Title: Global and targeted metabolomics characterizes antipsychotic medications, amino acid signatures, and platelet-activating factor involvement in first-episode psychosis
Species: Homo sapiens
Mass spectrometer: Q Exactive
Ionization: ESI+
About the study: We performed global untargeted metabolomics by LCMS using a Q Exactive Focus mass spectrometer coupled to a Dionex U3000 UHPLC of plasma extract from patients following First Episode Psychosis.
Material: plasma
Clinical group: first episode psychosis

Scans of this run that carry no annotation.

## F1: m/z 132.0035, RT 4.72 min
[97.0076, 100%]
[72.9372, 83%]
[122.0192, 71%]
[55.9348, 67%]
[90.9477, 57%]
[99.0034, 38%]
[56.9651, 37%]
[86.0965, 34%]
[113.9638, 13%]
[71.9295, 13%]
[88.0217, 13%]
[125.9612, 9%]
[93.0362, 7%]
[59.9304, 6%]
[57.9351, 6%]

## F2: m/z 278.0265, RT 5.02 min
[56.9650, 100%]
[250.0061, 43%]
[231.9947, 41%]
[236.0712, 18%]
[73.9914, 5%]
[255.0112, 5%]
[213.9840, 3%]
[237.0749, 3%]
[214.0340, 3%]
[273.0204, 3%]
[60.9359, 3%]
[90.9078, 2%]

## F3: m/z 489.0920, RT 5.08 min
[421.1055, 100%]
[489.0925, 17%]
[422.1091, 11%]
[62.9819, 6%]
[118.9712, 2%]

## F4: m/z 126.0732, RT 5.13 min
[56.9651, 100%]
[84.9597, 89%]
[93.0367, 48%]
[102.9702, 29%]
[120.9807, 14%]
[71.9518, 11%]
[75.0262, 5%]
[79.0211, 4%]
[126.0733, 3%]
[95.0160, 2%]
[94.0360, 1%]

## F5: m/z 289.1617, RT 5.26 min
[289.1621, 100%]
[90.9767, 31%]
[220.9339, 27%]
[74.0152, 8%]
[159.8734, 6%]

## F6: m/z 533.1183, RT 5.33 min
[465.1310, 100%]
[533.1184, 24%]
[62.9819, 12%]
[466.1342, 12%]
[91.9223, 9%]
[118.9715, 4%]
[452.1469, 3%]
[61.9743, 3%]
[103.9849, 3%]
[55.9743, 3%]
[80.0729, 3%]
[152.9647, 3%]

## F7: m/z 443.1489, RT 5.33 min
[443.1496, 100%]
[385.1412, 27%]
[103.0389, 8%]
[206.1142, 4%]
[278.1010, 4%]
[420.4347, 4%]
[70.0574, 4%]
[137.9071, 4%]

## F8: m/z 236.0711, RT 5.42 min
[56.9651, 100%]
[231.9949, 26%]
[236.0703, 11%]
[177.1564, 5%]
[73.0857, 5%]
[59.9689, 4%]
[79.9219, 4%]

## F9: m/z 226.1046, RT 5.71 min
[90.9767, 100%]
[226.1038, 60%]
[97.0073, 12%]
[91.9209, 11%]
[158.9638, 11%]
[91.9259, 10%]
[204.0638, 9%]
[56.9651, 7%]
[65.0667, 6%]
[56.9730, 6%]

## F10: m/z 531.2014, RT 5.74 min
[531.2022, 100%]
[103.0389, 12%]
[59.0219, 3%]
[473.1982, 3%]
[103.0747, 3%]
[62.9817, 2%]
[267.3098, 2%]
[62.9238, 2%]
[85.0378, 2%]
[62.9271, 2%]

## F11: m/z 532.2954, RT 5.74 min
[532.2952, 100%]
[103.0389, 71%]
[369.8491, 12%]
[190.0374, 11%]
[200.2092, 11%]

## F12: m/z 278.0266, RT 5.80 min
[56.9651, 100%]
[231.9954, 49%]
[250.0055, 46%]
[236.0716, 15%]
[255.0113, 11%]
[73.9913, 6%]
[86.0831, 3%]
[273.0206, 3%]

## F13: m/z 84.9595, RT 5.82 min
[56.9651, 100%]
[84.9597, 28%]
[53.0026, 5%]
[56.0363, 4%]

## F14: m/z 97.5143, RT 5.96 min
[56.9651, 100%]
[55.9347, 23%]
[72.9372, 18%]
[90.9477, 10%]
[87.0038, 2%]
[56.0497, 1%]
[61.8942, 1%]

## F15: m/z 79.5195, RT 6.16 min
[56.9651, 100%]
[53.0025, 11%]
[63.9979, 8%]
[67.3080, 2%]
[54.4062, 2%]

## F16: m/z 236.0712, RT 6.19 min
[56.9650, 100%]
[231.9948, 44%]
[236.0719, 14%]
[73.9914, 8%]
[133.9997, 8%]
[129.9434, 7%]
[158.1911, 7%]
[77.0791, 6%]
[125.0405, 6%]
[53.9946, 6%]

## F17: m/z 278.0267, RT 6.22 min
[56.9650, 100%]
[250.0055, 44%]
[231.9946, 37%]
[236.0712, 16%]
[255.0107, 6%]
[73.9914, 4%]
[273.0222, 4%]
[140.9980, 3%]
[201.2560, 3%]
[91.9850, 3%]
[51.0231, 2%]
[99.1080, 2%]
[50.9862, 2%]

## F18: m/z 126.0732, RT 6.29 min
[56.9650, 100%]
[84.9596, 88%]
[93.0366, 73%]
[102.9702, 25%]
[75.0261, 11%]
[120.9806, 11%]
[71.9518, 11%]
[126.0734, 7%]
[79.0209, 7%]
[94.0360, 4%]
[95.0158, 2%]
[96.9952, 2%]
[61.0107, 2%]
[81.0002, 1%]

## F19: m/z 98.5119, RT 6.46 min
[56.9650, 100%]
[55.9348, 16%]
[72.9370, 15%]

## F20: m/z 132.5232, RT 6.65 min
[56.9651, 100%]
[97.0075, 85%]
[122.0189, 43%]
[72.9371, 37%]
[99.0031, 33%]
[55.9346, 21%]
[90.9478, 21%]
[86.0964, 20%]
[93.0364, 19%]
[88.0215, 17%]
[62.9292, 6%]
[91.0576, 6%]

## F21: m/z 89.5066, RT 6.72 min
[56.9651, 100%]
[55.9347, 34%]
[72.9370, 22%]
[87.0044, 3%]

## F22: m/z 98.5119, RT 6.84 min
[56.9651, 100%]
[55.9346, 13%]
[72.9372, 12%]

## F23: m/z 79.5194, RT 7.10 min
[56.9651, 100%]
[53.0026, 17%]
[63.9979, 5%]
[68.2625, 3%]
[59.4676, 2%]
[63.9028, 2%]

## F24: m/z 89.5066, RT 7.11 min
[56.9651, 100%]
[72.9370, 20%]
[55.9347, 20%]
[62.0153, 2%]

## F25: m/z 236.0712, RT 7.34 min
[56.9650, 100%]
[231.9953, 28%]
[91.9224, 11%]
[236.0716, 10%]
[73.9911, 7%]
[67.0553, 5%]

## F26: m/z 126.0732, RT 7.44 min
[56.9651, 100%]
[84.9596, 68%]
[102.9702, 24%]
[120.9807, 16%]
[71.9519, 11%]
[93.0366, 10%]
[75.0261, 2%]
[67.9350, 1%]

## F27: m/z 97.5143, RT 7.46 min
[56.9651, 100%]
[55.9347, 17%]
[72.9370, 13%]
[90.9477, 7%]
[56.0498, 1%]

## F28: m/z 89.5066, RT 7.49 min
[56.9651, 100%]
[55.9347, 64%]
[72.9371, 40%]
[72.0809, 6%]

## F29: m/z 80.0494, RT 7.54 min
[56.9651, 100%]
[53.0026, 33%]
[80.0495, 30%]
[63.9979, 5%]
[55.0182, 4%]

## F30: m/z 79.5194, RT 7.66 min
[56.9651, 100%]
[53.0025, 18%]
[63.9980, 6%]
[61.0110, 3%]
[74.0012, 3%]
[55.0183, 3%]
[72.9665, 3%]
[53.0390, 3%]
[66.8834, 3%]

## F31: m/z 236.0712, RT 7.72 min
[56.9650, 100%]
[231.9949, 23%]
[73.9914, 12%]
[216.3370, 8%]
[123.3613, 7%]
[149.4546, 7%]
[84.3050, 6%]
[82.6124, 6%]
[74.2394, 6%]
[73.6417, 6%]
[99.6512, 6%]
[65.3039, 5%]
[67.2520, 5%]
[50.2575, 5%]

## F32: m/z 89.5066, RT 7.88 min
[56.9650, 100%]
[55.9346, 60%]
[72.9372, 46%]
[59.1078, 4%]

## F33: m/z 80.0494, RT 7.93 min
[56.9650, 100%]
[53.0025, 45%]
[80.0494, 32%]
[53.2478, 5%]

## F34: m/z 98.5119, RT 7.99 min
[56.9651, 100%]
[55.9345, 18%]
[72.9372, 12%]
[76.8167, 6%]
[63.7999, 5%]
[61.2650, 4%]
[51.5189, 4%]

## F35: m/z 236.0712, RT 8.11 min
[56.9650, 100%]
[231.9946, 38%]
[73.9914, 19%]
[236.0713, 8%]
[132.1230, 6%]
[94.8889, 5%]
[74.9754, 4%]
[51.9023, 3%]

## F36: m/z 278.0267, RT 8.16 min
[56.9650, 100%]
[250.0053, 56%]
[231.9951, 48%]
[236.0713, 10%]
[73.9913, 10%]
[255.0118, 9%]
[273.0219, 9%]
[187.0276, 3%]
[232.9966, 3%]
[101.9322, 3%]
[213.9838, 3%]
[241.0191, 2%]
[51.0234, 2%]
[73.0863, 2%]
[91.9252, 2%]
[99.9758, 2%]
[105.9837, 2%]

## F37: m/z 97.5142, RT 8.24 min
[56.9650, 100%]
[72.9372, 17%]
[55.9347, 17%]
[90.9477, 4%]
[87.0041, 2%]
[56.0497, 2%]
[55.0547, 2%]

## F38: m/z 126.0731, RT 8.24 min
[56.9650, 100%]
[84.9596, 69%]
[102.9702, 27%]
[120.9808, 16%]
[71.9519, 13%]
[93.0365, 6%]

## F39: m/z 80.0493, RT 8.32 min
[56.9652, 100%]
[53.0025, 47%]
[80.0493, 28%]
[63.9980, 9%]
[57.0079, 6%]

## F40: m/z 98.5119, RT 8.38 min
[56.9651, 100%]
[55.9347, 26%]
[72.9370, 13%]
[57.0602, 6%]
